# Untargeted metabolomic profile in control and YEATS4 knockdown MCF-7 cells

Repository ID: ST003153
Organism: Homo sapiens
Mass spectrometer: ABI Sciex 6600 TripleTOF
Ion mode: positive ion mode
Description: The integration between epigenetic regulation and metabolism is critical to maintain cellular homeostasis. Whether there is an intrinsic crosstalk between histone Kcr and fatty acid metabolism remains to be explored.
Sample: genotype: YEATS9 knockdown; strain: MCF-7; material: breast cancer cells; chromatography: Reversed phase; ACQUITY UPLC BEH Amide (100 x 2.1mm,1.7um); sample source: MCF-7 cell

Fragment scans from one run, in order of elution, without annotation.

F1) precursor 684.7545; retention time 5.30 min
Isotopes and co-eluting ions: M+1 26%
86.0991	67
141.9443	33
148.9642	33
176.8793	33
178.2107	33
179.7901	33
182.0244	33
202.7937	33
221.0907	33
226.9636	33
233.1687	33
252.0206	33
285.1527	33
287.2807	33
295.8982	33
327.9588	67
341.0231	33
347.2068	67
348.3050	33
353.6999	33
356.0721	33
365.1645	67
372.9779	33
376.8174	33
382.7138	33
396.1727	33
407.8664	33
429.1049	67
430.0953	33
432.8131	33
437.1863	33
455.2289	100
460.4462	33
461.0496	33
465.7964	33
477.1541	33

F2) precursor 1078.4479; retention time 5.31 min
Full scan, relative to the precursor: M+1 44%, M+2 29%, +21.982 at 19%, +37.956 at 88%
131.0265	4
131.8240	4
131.9902	4
136.8801	4
148.8802	4
163.0239	4
165.9293	4
174.9909	4
196.9939	4
289.8542	4
300.7553	4
305.1363	4
314.9427	8
320.0461	4
322.2322	4
402.1956	4
408.0055	4
430.9964	4
478.7548	4
479.9518	4
483.9874	4
485.7699	4
487.3571	4
494.7784	4
496.3928	4
514.6622	4
517.4749	4
524.0591	4
526.7263	4
628.5455	4
638.7054	4
650.8384	4
651.8140	4
677.1866	4
719.5466	4
1078.4521	100

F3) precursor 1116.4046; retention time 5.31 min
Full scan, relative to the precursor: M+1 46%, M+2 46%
59.9631	5
101.0706	5
113.0839	5
126.9010	5
127.1275	5
171.1527	5
199.1518	5
211.0699	5
286.1955	5
351.1223	5
388.8251	5
404.3094	5
431.4458	5
472.3862	5
473.9576	5
490.7167	5
536.7628	5
549.9284	5
577.0554	5
583.0701	11
589.7166	5
593.5349	5
636.9697	5
693.4627	5
720.0783	5
795.5819	5
796.2758	5
810.7404	5
887.7073	5
894.8188	5
919.2231	5
922.3660	5
937.4814	5
946.8854	5
1078.4706	22
1116.4082	100

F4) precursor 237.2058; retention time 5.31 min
45.0439	10
57.0778	10
70.0233	10
77.9964	10
91.0399	10
94.0029	10
107.0598	10
108.0509	10
119.0626	10
120.1046	20
124.1033	10
125.0759	100
126.0996	10
133.9039	10
135.0888	10
136.0297	10
139.0309	10
146.1101	10
154.0341	10
155.1472	9
156.0079	10
157.9765	10
162.9289	9
163.1155	9
164.8900	9
165.9529	9
168.0542	9
170.9487	9
171.8742	9
173.0665	10
173.8013	9
174.0534	10
176.8045	10
178.0869	10
211.8690	10
230.8077	10

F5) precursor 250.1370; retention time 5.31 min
72.0798	33
78.9875	33
80.9695	33
84.0420	33
88.0201	33
100.0883	33
101.0593	33
120.0907	33
125.0743	33
130.0903	33
131.0538	33
144.0770	33
146.0676	33
149.0105	67
158.1850	33
160.1015	33
168.0669	33
168.8750	29
169.8755	29
173.1072	33
174.1572	29
177.7907	29
178.1131	29
179.2102	29
179.9088	29
186.1238	100
187.0491	33
188.0017	33
189.0398	33
194.0286	33
194.1324	33
204.1288	67
205.0615	33
214.1231	33
223.0489	33
232.1033	33

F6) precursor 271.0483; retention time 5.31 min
57.8908	20
109.1039	20
115.0562	20
124.0939	40
134.0617	60
149.0740	20
150.0606	40
152.0764	100
162.9773	20
165.0886	20
168.9736	20
170.1027	20
174.0311	17
175.0932	17
176.1063	40
179.1142	20
181.1400	17
182.0395	20
183.0440	17
183.2285	17
183.9921	20
186.1295	17
187.0145	17
187.7975	17
189.8135	17
189.9452	17
191.0897	17
193.1018	17
195.0322	17
195.8731	17
196.0325	20
208.1015	20
218.0711	20
219.0871	20
220.0888	20
261.1033	20

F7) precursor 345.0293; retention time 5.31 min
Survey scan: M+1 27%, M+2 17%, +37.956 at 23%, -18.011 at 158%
61.0816	33
70.0680	100
111.0442	33
121.8777	33
130.9364	100
133.0710	33
136.0658	33
138.9597	33
159.0169	33
160.8992	33
171.1233	67
176.8867	67
181.1003	67
224.2321	29
224.8365	29
225.0599	33
228.0255	29
229.0879	33
232.2854	33
233.0507	29
234.1418	29
237.2682	33
243.2718	29
247.1163	29
248.0229	29
248.1402	29
248.9977	29
251.8712	29
252.1723	29
258.1121	33
260.1051	33
284.1331	33
286.1360	33
300.3192	33
328.0988	33
343.1493	33

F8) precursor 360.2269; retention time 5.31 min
70.0692	75
72.0821	100
77.9505	25
84.0484	25
86.1056	25
87.0628	25
88.0267	25
102.0550	25
104.9776	25
110.0749	25
112.0357	25
118.0939	50
121.8979	25
129.0728	25
130.0486	25
132.1130	50
133.0645	25
143.1221	25
147.0834	50
156.1009	25
156.9537	25
176.8867	25
181.8272	25
183.1201	50
185.0650	25
186.1391	25
197.1083	25
201.1320	75
210.8189	25
212.0879	25
214.9650	25
226.0900	50
227.0758	50
240.1060	25
241.1066	25
243.1425	50

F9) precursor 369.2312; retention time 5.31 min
40.9516	33
56.9674	33
70.0692	67
72.0821	33
74.0607	33
91.0627	33
116.0699	33
118.0924	33
119.0902	33
126.0523	33
127.0879	67
129.1047	33
147.0476	33
155.0877	100
156.0693	33
157.1192	33
181.8519	33
195.1264	33
204.0926	33
213.1392	100
222.1368	33
236.8073	29
238.2455	29
240.1104	33
241.9650	29
242.1880	29
245.2442	29
245.8542	29
250.9486	33
251.3072	29
254.1603	33
272.1963	29
273.0827	29
275.1512	29
343.0270	33
352.2134	33

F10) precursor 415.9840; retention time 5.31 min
47.0619	100
71.0881	100
72.0786	100
78.0547	100
85.1057	100
101.0339	100
111.0501	100
116.0487	100
129.0632	100
137.0265	100
141.1534	100
147.8633	100
155.0877	100
186.1372	100
203.1120	100
221.8834	100
256.1672	100
261.2032	100
275.1186	100
281.2033	100
284.1592	100
287.9027	100
295.2724	100
299.2097	100
303.3248	86
305.1240	86
305.8044	86
306.0502	86
307.1378	86
308.9656	86
309.8580	86
310.1080	86
311.7088	86
355.9633	100
379.6983	100
399.2501	100

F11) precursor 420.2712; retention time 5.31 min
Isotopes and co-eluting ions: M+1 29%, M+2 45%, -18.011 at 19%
48.0007	25
53.9504	25
86.1004	50
87.0733	25
88.0755	25
103.0798	25
115.0652	25
123.1517	25
131.9079	25
148.0497	25
149.1203	25
169.1052	25
171.0682	25
175.1248	50
176.8793	25
177.1223	25
183.8511	25
231.9321	25
241.1197	25
245.9843	25
252.1456	25
256.1110	25
274.1939	25
294.1336	25
310.2540	25
316.8110	25
325.8473	25
328.8808	25
336.9348	25
345.0733	25
347.0576	25
347.8330	25
361.0190	25
361.2327	50
372.2319	25
420.2688	100

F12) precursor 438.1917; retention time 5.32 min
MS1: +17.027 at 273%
62.9408	16
70.0668	16
116.0775	16
132.9170	16
134.8880	16
146.8551	16
148.9333	16
155.8429	16
166.8611	16
176.8811	31
178.8510	16
185.0975	16
185.2295	16
188.1424	16
202.2017	16
203.0820	16
226.9868	16
230.2806	16
240.8993	16
270.1296	16
298.8160	16
305.6987	16
312.2251	31
314.7532	16
316.3109	16
328.9241	16
341.3528	16
345.8177	16
350.7274	16
365.3122	16
367.1518	16
379.0769	16
395.3982	16
403.0387	16
403.1572	16
438.1860	100

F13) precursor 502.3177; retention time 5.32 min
116.0714	20
118.0924	20
132.0839	20
136.0444	20
140.0253	20
142.0397	20
150.8294	20
151.0556	40
153.1545	20
155.0212	20
161.8400	20
170.9046	20
175.1230	40
183.0402	40
189.0882	20
197.0432	40
208.0853	20
209.0575	20
212.0552	20
213.0161	20
220.0534	20
227.0843	20
229.1389	20
234.8865	20
243.0483	20
245.0814	20
258.0624	80
275.0183	20
276.0238	20
282.7916	20
286.2193	20
296.0602	40
324.0587	40
366.1024	20
367.1437	20
502.3157	100

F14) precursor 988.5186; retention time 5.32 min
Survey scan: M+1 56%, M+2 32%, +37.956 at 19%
108.9644	3
115.1451	3
170.8128	3
173.0000	3
196.0384	3
199.0130	3
201.1898	6
226.8387	3
241.1437	3
242.0546	3
269.0497	3
270.7005	3
277.1363	3
285.1147	3
291.8315	3
310.2193	3
323.2901	3
327.7578	3
352.6989	3
371.7548	3
396.8807	3
441.2450	3
442.5419	3
445.3876	3
454.0932	3
468.9622	3
484.7049	3
502.3126	3
508.4608	3
524.1138	3
527.1651	3
530.1670	3
553.7514	3
604.4761	3
635.5022	3
988.5159	100

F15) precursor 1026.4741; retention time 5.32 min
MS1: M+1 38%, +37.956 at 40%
80.0263	12
108.9307	12
123.0612	12
127.0974	12
148.0651	12
212.2189	12
247.8769	12
255.0056	12
279.9250	12
308.3533	12
311.6989	12
317.2639	12
361.1045	12
367.3915	12
380.1941	12
427.4908	12
428.4385	12
449.0878	12
472.0747	12
473.2449	12
481.6929	12
493.6787	12
509.6657	12
522.2686	12
530.1346	12
560.6249	12
593.9835	12
603.8336	12
670.7289	12
671.4825	12
683.6827	12
705.9571	12
707.6758	12
766.2035	12
896.7831	12
988.5203	100

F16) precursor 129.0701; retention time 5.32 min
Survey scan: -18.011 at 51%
42.0360	8
44.0496	4
45.0118	3
45.9739	3
48.0493	3
52.0412	3
54.9510	3
55.0552	4
56.0545	4
58.0308	3
59.0599	3
60.0588	3
62.9797	3
66.0350	3
68.0521	3
68.9197	3
70.0702	4
71.0642	3
76.0549	3
79.9093	3
80.0362	3
81.0427	3
82.0567	8
83.0642	100
83.8680	3
84.0740	3
88.0449	4
89.9608	3
92.1048	3
92.9944	3
93.9305	3
94.1172	3
94.9877	3
100.0515	3
111.0618	8
129.0709	4

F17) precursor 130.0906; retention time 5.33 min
41.0397	13
42.0351	9
43.0563	9
45.0353	4
45.9405	4
46.9914	4
55.0135	4
56.0524	13
57.0458	9
58.0308	4
60.0555	4
60.9958	4
61.9821	4
62.8894	4
63.9301	4
65.0553	4
66.0384	4
67.0553	17
68.0510	4
69.0598	9
70.0667	100
71.0489	4
83.0655	4
84.0830	17
85.0290	4
92.0468	4
93.9278	4
97.9679	4
101.8604	4
103.0581	4
104.8636	4
106.1180	4
106.8837	4
109.8624	4
110.9211	4
116.9510	4

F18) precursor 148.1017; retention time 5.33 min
41.0406	2
42.0351	4
43.0185	2
44.9807	4
46.9962	23
56.0513	6
57.0723	4
58.0651	2
59.0728	3
60.0795	2
64.9284	2
65.0406	3
67.0553	31
68.0533	2
69.0563	4
74.0073	100
84.0830	54
85.0666	6
87.0154	3
88.0238	12
95.0548	3
102.0022	6
106.9055	2
120.0150	4

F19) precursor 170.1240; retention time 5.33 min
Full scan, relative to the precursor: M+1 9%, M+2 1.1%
44.0514	1
55.0562	1
58.0672	1
74.0073	1
82.0669	1
83.0745	2
84.0817	3
96.0715	1
97.0935	1
100.0782	2
124.0890	2
128.0750	9
135.0673	1
170.1225	100

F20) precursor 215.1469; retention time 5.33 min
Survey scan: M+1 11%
42.0333	2
58.0694	5
69.0341	2
70.0690	9
72.0820	100
74.0968	5
75.0313	2
81.0490	2
83.0873	5
84.0817	7
96.0866	5
97.0866	5
98.0639	5
98.9874	2
112.0831	2
112.9268	2
114.0481	2
124.0937	5
128.0734	12
135.9933	2
137.8648	2
139.0869	2
141.0713	2
145.9892	2
152.0448	5
154.0756	2
154.9351	5
155.0471	2
156.0672	2
159.1300	2
169.1377	7
170.1243	88
175.0612	2
180.0781	2
206.0847	2
215.1480	13

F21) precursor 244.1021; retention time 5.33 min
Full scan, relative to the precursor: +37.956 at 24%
41.0694	10
41.9413	10
44.0496	10
67.8853	10
70.0714	19
72.0856	19
83.0629	19
84.0431	39
87.0600	10
95.0302	10
99.0154	10
101.0097	10
110.0731	100
111.0425	10
112.0637	19
126.8738	10
138.0695	8
139.0555	8
140.9161	8
142.0495	8
142.8126	10
143.0075	10
144.8317	10
145.9009	8
146.9042	8
147.9604	8
150.9274	8
152.1003	8
153.0707	10
154.0529	8
154.9368	8
156.0830	19
169.0665	10
198.0917	10
209.0530	10
215.1418	10

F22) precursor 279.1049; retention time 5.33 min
41.0397	2
57.0734	16
65.0406	2
98.9762	1
121.0287	2
132.0174	1
149.0291	100
196.9737	1
201.0558	13
279.1021	14

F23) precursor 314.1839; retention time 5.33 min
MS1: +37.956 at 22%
57.0723	35
67.0576	23
70.0667	100
74.0605	23
75.0349	12
85.0083	12
96.0839	23
107.0887	12
116.0787	47
121.0318	12
128.0686	12
137.0508	23
148.0853	12
149.0257	59
153.1107	12
162.0489	12
165.0540	12
171.1174	59
181.1018	12
197.0881	12
199.1176	35
200.0110	10
200.1263	10
201.0538	35
201.8957	10
202.1274	10
205.9919	10
208.0260	10
214.9604	12
217.1253	35
221.2323	12
227.1092	12
250.1184	12
279.1091	47
292.3473	12
302.2799	12

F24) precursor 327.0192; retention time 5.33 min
70.0667	13
71.0512	6
72.0438	19
98.9888	100
126.8453	6
135.0591	6
152.0293	6
155.0873	13
156.1884	6
156.9639	6
167.1259	13
171.1193	6
174.9961	13
183.0892	6
195.0357	5
200.9741	5
204.8015	5
207.1109	5
207.9977	5
209.0408	5
210.0763	6
212.0424	5
212.8536	5
214.2399	5
215.0326	13
216.9700	5
217.1149	5
219.1199	5
219.8070	5
221.0171	5
221.8243	5
223.1659	5
227.9105	5
230.1586	6
263.0913	6
264.1272	6

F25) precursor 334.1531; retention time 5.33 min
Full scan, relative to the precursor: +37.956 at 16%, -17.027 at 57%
84.0444	13
85.9724	13
98.9860	13
115.0620	13
118.0020	13
120.0828	13
130.0772	13
132.0852	39
142.0729	13
144.0851	65
147.0865	39
148.0357	13
148.9725	13
156.9833	13
159.0981	100
160.0781	13
164.9655	13
170.0657	71
176.8789	13
180.0687	13
188.1169	13
195.1260	13
199.0304	13
203.1617	13
211.9933	11
214.1761	11
215.0264	11
216.1820	11
226.0895	13
231.2045	13
247.8255	11
254.8233	11
277.8615	13
299.1166	13
317.1181	26
323.2894	13

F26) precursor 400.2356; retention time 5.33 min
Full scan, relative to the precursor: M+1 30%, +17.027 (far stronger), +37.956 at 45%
54.0236	29
70.0667	29
72.0820	43
86.1028	14
104.0535	14
115.0921	29
116.0712	14
127.0939	43
129.1077	14
136.0622	14
150.0568	14
155.0926	29
168.0319	14
169.1396	72
170.0528	14
173.0920	14
187.0775	14
189.1283	14
194.0752	14
197.1394	29
204.1123	14
212.1141	43
219.0887	14
226.1698	29
237.1292	14
250.8368	14
251.1106	14
254.1597	29
255.1555	14
265.1697	29
266.1662	14
271.1371	14
273.0078	14
283.1881	100
284.8745	14
400.2354	43

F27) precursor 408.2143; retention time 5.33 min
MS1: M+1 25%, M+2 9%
70.0679	15
85.0666	15
98.0611	15
104.0349	15
115.8653	15
116.0712	15
118.0906	15
119.0884	15
126.0599	100
138.0563	44
144.0716	59
150.0585	15
160.9060	15
166.0919	29
167.0969	15
168.0666	29
169.1048	15
171.9347	15
174.0604	15
178.8957	15
180.1045	29
186.0869	59
196.1009	15
203.1176	15
204.1022	29
205.1295	15
208.0929	29
210.8919	15
212.1039	15
214.1370	15
225.1353	15
237.0318	15
253.1257	44
254.1171	29
283.1952	29
373.1562	29

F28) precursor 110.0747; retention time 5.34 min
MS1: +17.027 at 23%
41.0199	11
42.0114	11
43.0101	11
44.0477	13
45.0580	39
46.0062	11
47.9091	11
49.0156	11
54.0008	11
55.0249	11
56.0513	26
56.9821	11
57.9173	11
58.9368	11
60.0533	11
62.9897	13
63.9155	11
64.9726	100
66.8839	11
66.9943	11
69.0504	11
69.9361	11
72.8812	11
73.8961	11
78.0719	11
79.0010	11
79.9658	13
81.0540	11
82.0554	13
82.9259	11
84.0366	11
85.0276	11
85.8942	11
88.0858	11
92.0184	13
106.9839	13

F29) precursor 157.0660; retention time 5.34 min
41.0307	10
41.9103	10
54.9874	10
56.9662	10
63.0153	10
64.9669	10
67.0380	10
70.0690	54
81.0477	10
82.0554	81
83.0629	67
84.0624	21
94.0517	21
95.0616	21
96.0728	10
97.0547	10
98.9789	52
110.0760	21
111.0572	100
112.0622	21
114.9503	9
115.9863	9
120.1120	9
122.0325	9
123.9308	9
130.0707	9
131.0647	9
131.1757	9
131.9156	9
132.8372	9
133.0220	9
136.1146	9
137.0228	10
138.1156	9
138.8450	9
139.0670	9

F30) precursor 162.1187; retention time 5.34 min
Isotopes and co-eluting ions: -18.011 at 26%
43.0194	100
45.9481	29
55.0562	33
56.0513	33
58.0629	67
60.0838	67
68.8789	29
69.0119	29
70.0713	33
80.0374	33
81.0717	67
82.0528	33
83.0629	67
84.0469	67
85.0315	100
98.0583	33
99.0656	33
102.0973	33
103.0481	67
112.8729	29
116.0378	29
117.0589	29
118.0508	29
119.9641	29
120.9328	29
121.0734	67
121.8525	29
122.0046	29
123.1669	29
126.8389	29
128.1671	29
129.9681	29
132.0819	33
133.1046	29
139.0554	29
141.0946	29

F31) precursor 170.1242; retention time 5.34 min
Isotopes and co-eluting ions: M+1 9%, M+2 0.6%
55.0562	1
58.0661	1
81.0704	1
82.0668	1
83.0718	2
84.0830	4
96.0797	1
97.0935	1
100.0796	1
124.0920	1
128.0749	7
170.1224	100

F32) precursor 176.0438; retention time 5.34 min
56.0492	6
57.0383	3
58.0682	6
59.0588	3
60.0838	6
62.9161	3
65.0066	3
68.0498	9
69.0387	3
70.0655	20
71.0701	9
72.0831	6
73.0613	3
74.0037	3
74.9862	3
80.0525	6
82.0719	3
83.0629	3
84.0868	6
86.0076	3
88.0238	9
93.0662	3
96.0439	9
99.0321	3
99.9236	3
100.0810	3
102.0291	3
102.9882	3
112.0815	6
114.0421	6
117.0604	6
124.0857	3
127.1509	3
128.0765	6
135.0639	6
170.1260	100

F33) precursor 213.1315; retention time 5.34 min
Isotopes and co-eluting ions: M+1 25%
57.0766	6
70.0678	100
83.0949	6
84.0881	6
89.0513	6
95.0616	6
99.0447	6
109.0786	6
110.9477	6
111.0513	6
116.0741	25
134.0435	6
135.9933	5
139.0322	5
139.8736	5
140.1130	6
143.0914	5
146.9654	5
149.8485	5
150.0980	5
150.9032	5
151.0690	5
152.8360	5
154.1279	5
155.0242	5
158.8888	5
161.8002	5
162.0130	5
163.0414	5
164.0839	5
165.9452	5
167.0768	5
168.0992	5
168.8654	5
177.0807	6
207.1673	6

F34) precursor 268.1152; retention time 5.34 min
57.0362	8
59.0566	4
70.0702	4
73.0300	4
94.0258	4
98.9873	4
107.9995	4
119.0347	4
122.0620	4
132.1077	4
136.0637	100
149.0787	4
152.0361	4
180.1780	4
181.1300	4
181.8134	4
182.9028	3
183.1252	3
184.9689	3
185.2098	3
189.0741	3
189.2055	3
189.9815	4
190.8697	3
192.1591	4
193.8773	4
196.9756	8
199.2345	4
217.8733	4
219.7860	4
223.9832	75
233.1616	4
250.9991	16
251.7946	4
251.9797	8
254.7379	4

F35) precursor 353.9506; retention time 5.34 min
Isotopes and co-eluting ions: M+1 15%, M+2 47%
48.9792	6
62.9306	12
77.0397	6
104.0463	6
110.0731	6
118.0249	6
120.0858	24
142.0242	6
148.0663	12
159.0643	6
160.9076	12
164.0803	6
172.1945	12
190.0977	12
193.9635	6
195.2437	6
203.1415	6
207.0602	12
219.8714	6
234.0788	6
245.0477	6
249.1523	6
259.1397	6
262.8678	6
277.0419	6
285.0617	6
285.9095	100
310.0452	6
312.9224	34
313.9176	30
315.8054	6
327.2177	6
330.9117	6
340.9313	58
341.1078	6
341.9258	30

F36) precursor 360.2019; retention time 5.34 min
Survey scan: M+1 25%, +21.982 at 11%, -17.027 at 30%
64.0571	13
70.0255	13
72.0819	100
84.0508	13
86.0988	67
101.0704	13
110.0274	27
118.0890	13
125.1195	13
130.0466	13
131.1403	13
132.0787	13
147.0830	54
151.9321	13
156.1549	13
165.0701	13
169.1066	13
175.1187	27
183.1214	54
184.8160	13
185.0683	13
191.1086	13
197.0880	13
199.0758	13
201.1354	40
202.0953	13
206.0301	13
209.0731	13
210.0599	13
214.9685	27
223.9706	13
226.1147	13
227.0730	13
228.8724	13
261.1207	27
341.9284	27

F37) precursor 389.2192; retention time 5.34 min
43.0581	8
62.8871	8
66.0498	8
70.0666	40
72.0819	8
73.0889	8
94.0027	8
102.0675	16
106.0470	8
111.0528	8
112.8520	8
124.8839	8
129.0581	16
130.0594	8
157.0589	8
163.0342	8
169.1376	100
171.1118	8
172.0138	8
175.1225	8
187.1216	16
193.0895	16
197.1334	16
200.0824	8
201.0896	8
210.0110	8
219.0906	8
226.0788	8
235.0711	8
236.1648	8
278.1026	8
284.1655	16
288.1547	8
305.1403	8
310.1838	8
343.1041	8

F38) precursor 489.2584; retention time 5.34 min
70.0655	33
85.1119	29
110.9950	33
122.8614	33
154.8056	33
170.0142	33
183.1595	67
211.1530	100
217.1500	33
220.0506	33
234.2229	33
245.1467	67
279.1136	67
297.7981	33
305.1133	33
338.1733	33
342.2066	33
354.4155	33
359.7987	33
360.8578	29
361.2717	29
362.4240	29
362.7130	29
363.0717	29
364.1248	29
364.4146	33
392.2122	67
400.1705	33
402.2085	33
408.1718	33
418.4171	33
426.1974	33
467.7899	33
471.2157	33
471.5117	33
484.8799	33

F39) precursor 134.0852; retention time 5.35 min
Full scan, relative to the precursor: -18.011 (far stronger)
41.0388	64
42.0360	16
43.0194	16
44.0495	32
55.0583	16
56.0513	32
58.0640	100
60.0490	16
61.0397	14
62.9506	14
64.9284	80
66.0623	14
66.9379	14
68.0521	32
69.0388	16
70.0655	80
74.0254	32
79.0547	16
86.0675	16
88.0792	32
92.0157	16
94.0190	16
98.0889	14
98.9622	14
99.9868	14
101.8589	16
105.0608	14
105.9283	14
106.0643	14
107.0537	14
108.9245	14
109.9198	14
111.1061	14
111.9670	14
112.8535	14
118.0310	16

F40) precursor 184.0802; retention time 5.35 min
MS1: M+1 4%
44.0495	2
45.0363	7
56.0482	2
58.0683	2
60.0827	34
60.9585	5
64.9193	2
69.0423	2
71.0725	24
74.9375	2
80.9756	7
83.0014	23
84.9965	5
86.1001	100
88.0752	2
89.9074	2
91.0530	2
92.0535	2
93.0459	2
95.0507	2
95.8608	2
96.0535	7
97.0533	2
98.9887	37
101.0110	5
104.1108	7
107.9908	2
110.0569	2
111.0069	12
120.0689	2
121.0456	10
125.0033	88
139.0620	5
149.0393	25
166.0683	7
184.0793	5
